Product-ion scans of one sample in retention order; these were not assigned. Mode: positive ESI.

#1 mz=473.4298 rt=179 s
(473.4298,100)
(88.1133,81)

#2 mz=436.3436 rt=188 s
(436.3482,100)
(419.3287,12)
(419.2371,7)
(419.2096,6)
(418.3596,6)
(391.2985,13)
(391.2751,22)
(367.2903,4)
(367.2694,1)
(318.1442,5)
(279.1575,5)
(201.1062,2)
(167.0366,10)
(166.0348,4)
(165.0269,5)
(149.0227,33)
(127.0128,10)
(125.0076,4)
(84.0822,1)
(71.0884,1)

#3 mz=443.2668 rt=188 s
(425.3715,3)
(383.2487,25)
(341.2348,4)
(323.2247,100)
(309.2098,21)

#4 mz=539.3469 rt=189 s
(539.3471,100)
(537.6827,1)
(481.2282,1)
(481.2003,2)
(479.3315,3)
(479.1761,3)
(443.2802,1)
(443.2549,1)
(419.2248,7)
(367.2870,1)
(351.3094,1)
(323.2206,8)
(309.2153,5)
(184.0721,3)
(59.0712,3)

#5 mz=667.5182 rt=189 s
(667.5156,100)
(607.4959,28)
(383.2442,5)
(341.2420,1)
(323.2260,31)
(309.2093,21)

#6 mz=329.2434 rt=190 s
(329.2408,100)
(312.2989,6)
(312.1755,1)
(311.3143,3)
(270.1460,1)
(253.0111,1)
(252.9961,4)
(251.0040,3)
(193.1187,2)
(179.1075,1)
(177.0113,1)
(176.9883,4)
(174.9927,7)
(98.9852,18)
(62.0620,2)

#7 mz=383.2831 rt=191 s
(341.2375,3)
(323.2244,100)

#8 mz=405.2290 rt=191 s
(405.2267,100)
(388.1831,3)
(363.2104,5)
(345.2199,4)
(323.2240,24)
(123.0756,1)
(88.1142,2)
(59.0615,2)

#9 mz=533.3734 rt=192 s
(533.3660,100)
(531.7732,8)
(516.3646,2)
(515.4559,14)
(473.2431,21)
(450.2681,4)
(442.3754,5)
(369.2929,1)
(189.0547,3)
(143.1492,2)
(143.1214,4)
(133.0987,2)
(123.1310,3)
(88.1155,2)
(59.0628,10)

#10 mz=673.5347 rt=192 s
(673.5305,75)
(613.5094,9)
(613.4847,16)
(389.2572,5)
(367.2811,16)
(329.2428,100)
(315.2308,3)

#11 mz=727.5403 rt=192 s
(727.5375,9)
(667.5171,100)
(607.4976,16)
(443.2667,17)
(383.2445,6)
(323.2263,14)
(309.2095,15)

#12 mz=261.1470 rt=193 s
(244.1868,12)
(219.1285,6)
(202.1294,8)
(201.1143,6)
(201.0542,11)
(200.0598,8)
(160.0491,8)
(160.0346,17)
(159.9991,29)
(159.0329,7)
(159.0013,14)
(158.9893,5)
(141.0416,11)
(141.0068,33)
(140.0013,29)
(135.1273,5)
(99.9805,23)
(99.0137,4)
(98.9763,100)
(54.9890,15)

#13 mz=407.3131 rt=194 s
(407.3124,100)
(347.2055,2)
(346.3176,3)
(324.2380,1)
(324.2131,2)
(324.1541,2)
(237.1475,3)
(102.1290,1)
(59.0674,1)

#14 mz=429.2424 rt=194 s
(429.2364,100)
(383.3405,18)
(369.3826,12)
(368.9744,8)
(328.3132,22)
(318.1596,15)
(309.2385,11)
(102.1292,36)
(88.1145,17)
(85.0377,6)
(85.0285,8)
(59.0589,11)

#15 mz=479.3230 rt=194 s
(479.3224,92)
(461.4082,4)
(419.2237,3)
(89.1155,24)
(88.1134,100)
(59.0626,22)

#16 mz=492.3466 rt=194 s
(492.3460,100)
(475.3354,2)
(475.2960,10)
(474.3444,1)
(434.2752,4)
(433.2799,2)
(433.2516,2)
(419.2379,4)
(363.1686,4)
(325.2148,7)
(320.3300,1)
(307.1165,3)
(269.1559,4)
(251.0475,2)
(163.0145,2)
(102.1285,38)
(100.1139,4)
(88.1179,2)
(86.1040,1)

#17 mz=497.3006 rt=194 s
(497.2992,100)
(480.3607,18)
(439.4148,17)
(439.3165,4)
(437.2570,13)
(338.2032,15)
(184.0717,14)
(172.1508,3)
(88.1175,6)

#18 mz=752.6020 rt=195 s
(692.4413,9)
(689.4949,11)
(468.2286,4)
(426.3192,3)
(408.3106,100)
(407.3237,5)
(391.3144,3)
(391.2788,22)
(367.2762,11)
(362.3553,5)
(362.3023,41)
(351.2979,3)
(350.3092,3)
(343.1607,3)
(294.1705,4)
(266.1730,18)
(250.1764,28)
(221.1772,39)
(220.1598,5)
(184.0698,9)
(149.0265,5)

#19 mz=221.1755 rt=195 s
(203.1508,13)
(203.0838,30)
(193.1590,19)
(179.0773,44)
(162.0110,30)
(161.1068,53)
(143.0560,100)
(143.0235,6)
(100.9720,40)
(99.0326,5)
(98.9767,18)
(82.9997,25)

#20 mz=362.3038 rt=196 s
(345.2990,48)
(327.2881,100)
(271.2657,4)
(253.2525,19)
(241.9836,9)
(85.1033,4)
(71.0869,3)

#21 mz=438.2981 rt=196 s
(438.2962,25)
(421.2699,100)
(169.0254,76)
(112.9999,15)

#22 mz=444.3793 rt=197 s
(444.3773,100)
(427.3029,4)
(399.2525,1)
(384.2543,1)
(324.2254,3)
(315.1853,2)
(311.2957,2)
(59.0629,32)

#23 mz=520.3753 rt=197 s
(520.3738,88)
(503.2945,3)
(433.2835,100)
(414.2805,4)
(377.2205,3)
(375.2085,6)
(231.1508,4)
(100.1129,27)

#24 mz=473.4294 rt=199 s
(473.4291,100)
(413.2633,32)
(353.2284,3)
(88.1132,82)
(88.0803,3)

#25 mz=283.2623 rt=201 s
(283.2649,32)
(265.2092,18)
(265.1661,26)
(247.2574,10)
(227.0882,39)
(224.1269,12)
(223.1076,11)
(223.0960,21)
(223.0453,19)
(223.0021,10)
(199.1473,11)
(199.0748,11)
(198.1655,11)
(196.1433,25)
(181.0660,11)
(180.9862,22)
(171.0222,45)
(163.0234,56)
(162.9929,32)
(154.0844,12)
(153.0963,12)
(140.0684,13)
(131.0792,13)
(129.1048,21)
(114.9615,100)
(102.9684,66)
(88.1142,13)
(84.0828,13)

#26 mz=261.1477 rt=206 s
(220.0668,7)
(160.0376,29)
(160.0023,14)
(159.0471,9)
(159.0337,23)
(159.0046,6)
(156.1107,4)
(141.0412,11)
(141.0078,16)
(140.0010,24)
(99.9921,10)
(99.9806,28)
(99.0147,5)
(98.9764,100)

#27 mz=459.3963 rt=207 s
(459.3936,100)
(424.3470,1)
(399.2923,3)
(376.1925,1)
(372.2063,4)
(183.1118,4)
(123.0391,2)
(89.1152,1)
(88.1098,2)
(59.0617,31)

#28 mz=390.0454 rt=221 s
(373.3151,58)
(373.2148,28)
(372.3145,23)
(372.2444,17)
(371.8972,17)
(355.2900,100)
(355.2391,28)
(355.0667,50)
(349.0666,51)
(348.9937,30)
(329.9968,20)
(329.9423,13)
(329.8800,20)
(327.2737,17)
(307.1668,27)
(305.2239,15)
(305.0649,19)
(303.1820,19)
(279.1657,12)
(271.9357,12)
(265.1359,22)
(244.9032,14)
(149.0207,27)
(130.0544,18)
(123.1171,17)
(102.1262,19)
(100.1171,15)
(88.1141,50)

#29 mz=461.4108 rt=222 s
(461.4080,100)
(401.3372,5)
(388.3177,25)
(383.3339,1)
(378.2098,1)
(322.2864,1)
(322.2692,6)
(255.1078,1)
(136.9339,1)
(123.1149,6)
(88.1116,1)
(59.0595,2)

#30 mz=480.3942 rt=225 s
(480.3967,100)
(439.3169,8)
(339.2932,9)
(223.0616,3)
(89.1162,27)
(88.1131,79)

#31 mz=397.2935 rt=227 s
(397.2927,100)
(380.3155,2)
(379.3507,1)
(379.3081,1)
(379.2435,2)
(338.9818,2)
(337.3038,1)
(337.0978,1)
(334.9594,1)
(296.1937,1)
(292.9603,1)
(285.1659,19)
(276.9330,1)
(256.9667,1)
(232.9482,1)
(173.0412,13)
(155.0320,12)
(137.1469,1)
(123.1210,1)
(102.1289,1)
(88.1136,4)
(59.0657,1)

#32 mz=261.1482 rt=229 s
(244.1667,3)
(219.1028,5)
(201.0908,5)
(201.0726,6)
(201.0616,23)
(201.0168,6)
(201.0025,5)
(160.0374,20)
(160.0024,11)
(159.9890,11)
(159.1115,4)
(159.0333,23)
(158.9944,20)
(158.0105,3)
(149.0278,3)
(141.0459,16)
(141.0044,20)
(140.0035,35)
(99.9804,19)
(98.9761,100)
(96.9630,4)
(88.1156,5)
(54.9871,3)

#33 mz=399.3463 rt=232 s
(381.3486,46)
(381.3210,33)
(362.7969,7)
(354.3488,9)
(354.3263,19)
(340.1991,7)
(338.9682,100)
(338.9299,7)
(299.1650,69)
(299.1517,11)
(294.1339,5)
(256.9639,33)
(211.1020,7)
(201.1617,5)
(199.0737,60)
(143.0110,10)
(135.0814,4)
(129.0519,8)
(123.1209,9)
(111.0462,12)
(102.1311,8)
(101.0953,10)
(101.0587,12)
(88.1149,11)
(81.0722,4)
(59.0672,16)
(57.0715,10)
(55.0557,4)

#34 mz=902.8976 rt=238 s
(886.3677,100)
(885.3647,94)
(808.3201,4)
(807.3192,6)
(768.2902,5)
(767.2864,9)
(689.2394,4)
(649.2028,3)

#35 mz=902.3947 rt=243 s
(902.3905,14)
(887.7617,16)
(887.5472,3)
(887.3164,8)
(887.0843,6)
(886.6135,4)
(885.3637,100)
(807.3170,14)
(767.2856,16)
(729.2717,3)
(689.2388,7)
(649.2077,6)

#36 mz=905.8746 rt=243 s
(905.8719,31)
(889.3826,4)
(888.3762,100)
(887.3690,32)
(886.3687,52)
(885.3657,35)
(810.3220,4)
(807.3140,4)
(770.2944,4)
(769.2900,3)
(768.2980,4)
(767.2897,4)

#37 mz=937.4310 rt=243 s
(937.4296,7)
(907.3542,7)
(902.3931,17)
(886.3594,4)
(885.3633,100)
(807.3201,4)
(767.2916,4)

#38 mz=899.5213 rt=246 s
(899.5208,7)
(892.3788,16)
(891.3708,100)
(890.3718,5)

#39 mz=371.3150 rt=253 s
(354.2164,28)
(353.2754,21)
(284.2173,38)
(259.1886,54)
(241.1758,35)
(166.0867,29)
(147.0663,57)
(133.0834,4)
(129.0549,100)
(111.0461,52)
(102.1308,30)
(101.0614,20)
(88.1118,21)
(84.0835,7)
(59.0646,61)
(57.0746,20)

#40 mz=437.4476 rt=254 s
(437.4498,39)
(392.3222,6)
(392.2859,100)
(391.2823,6)
(377.2822,7)
(377.1951,5)
(353.1122,4)
(350.3633,5)
(350.3397,17)
(284.1637,6)
(280.1611,4)
(262.1583,18)
(256.9699,5)
(223.1637,4)
(168.0375,22)
(167.0507,5)
(167.0334,12)
(150.0279,38)
(149.0424,3)
(149.0222,90)
(113.1296,5)
(100.1156,9)
(88.1142,55)
(71.0897,11)

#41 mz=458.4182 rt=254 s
(458.4123,28)
(398.2960,100)
(397.3097,9)
(397.2852,24)
(286.2028,5)
(286.1682,13)
(173.0415,6)
(88.1133,29)

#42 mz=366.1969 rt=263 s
(349.2937,3)
(313.2470,4)
(279.0928,100)
(223.1083,9)
(204.0776,4)
(201.0546,3)
(201.0438,9)
(88.1125,27)

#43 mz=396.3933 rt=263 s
(396.3934,91)
(379.3136,7)
(379.2059,5)
(351.3412,4)
(338.3365,9)
(313.1846,4)
(118.1292,5)
(88.1123,4)
(59.0628,100)

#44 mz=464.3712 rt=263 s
(447.4196,5)
(447.3921,14)
(447.3718,5)
(431.0974,16)
(423.3257,58)
(423.3004,7)
(391.3761,9)
(307.3040,6)
(307.1790,4)
(266.1138,4)
(184.0697,8)
(171.1420,5)
(165.0417,6)
(149.0193,5)
(88.1114,11)
(74.0978,100)

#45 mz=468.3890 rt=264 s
(468.3854,100)
(451.3636,21)
(427.3604,2)
(408.3492,9)
(390.3492,2)
(283.1734,58)
(195.1225,2)
(133.0849,11)
(89.0618,3)
(88.1117,2)

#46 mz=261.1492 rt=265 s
(220.0924,8)
(201.0623,11)
(201.0263,11)
(160.0369,67)
(160.0002,29)
(159.9042,3)
(159.0428,20)
(159.0279,20)
(158.0543,13)
(141.0058,24)
(140.0012,15)
(99.9795,46)
(98.9889,18)
(98.9756,100)
(88.1121,7)
(54.9892,6)

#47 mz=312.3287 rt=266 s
(312.3263,100)
(295.2246,10)
(295.1893,22)
(295.1476,5)
(277.2496,2)
(277.2043,1)
(267.1387,5)
(245.2197,1)
(239.1553,5)
(239.1226,1)
(225.1613,2)
(221.1152,5)
(191.1066,1)
(183.1003,18)
(169.0975,1)
(167.1184,2)
(165.0930,1)
(161.0956,2)
(130.1226,2)
(127.0958,4)
(121.0600,1)
(102.0931,1)
(88.1101,3)
(85.0320,2)
(83.0954,1)
(74.0986,1)
(57.0748,1)
(55.0555,2)

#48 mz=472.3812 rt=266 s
(454.3792,14)
(427.3143,13)
(414.2630,100)
(413.2888,9)
(413.2693,46)
(412.2631,13)
(315.1760,15)
(277.2102,4)
(237.0047,3)
(147.0855,8)
(133.0839,12)
(122.0282,36)
(102.1298,9)
(88.1213,6)
(88.1112,9)
(57.0754,3)

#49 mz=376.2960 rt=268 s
(376.2975,100)
(374.2528,2)
(359.3578,3)
(359.3284,3)
(359.3137,1)
(341.3072,10)
(341.2704,6)
(293.1664,4)
(267.2753,2)
(256.9658,2)
(256.9530,2)
(255.9671,3)
(199.0241,1)
(123.0788,1)
(88.1122,2)
(57.0745,1)
(55.0561,1)

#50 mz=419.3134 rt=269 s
(419.3118,100)
(402.3413,8)
(384.3351,14)
(360.3123,4)
(314.9103,7)
(293.1736,7)
(275.1700,23)
(167.0299,12)
(149.0231,67)
(127.1514,20)
(88.1150,6)
(85.1039,11)
(71.0878,22)
(57.0753,6)
(57.0687,2)

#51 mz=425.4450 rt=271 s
(425.4460,24)
(88.1133,100)
(88.0761,4)

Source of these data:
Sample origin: Mus musculus
Health: control
Enos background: +/+
Genotype: db/m
Material: sciatic nerve
Dataset: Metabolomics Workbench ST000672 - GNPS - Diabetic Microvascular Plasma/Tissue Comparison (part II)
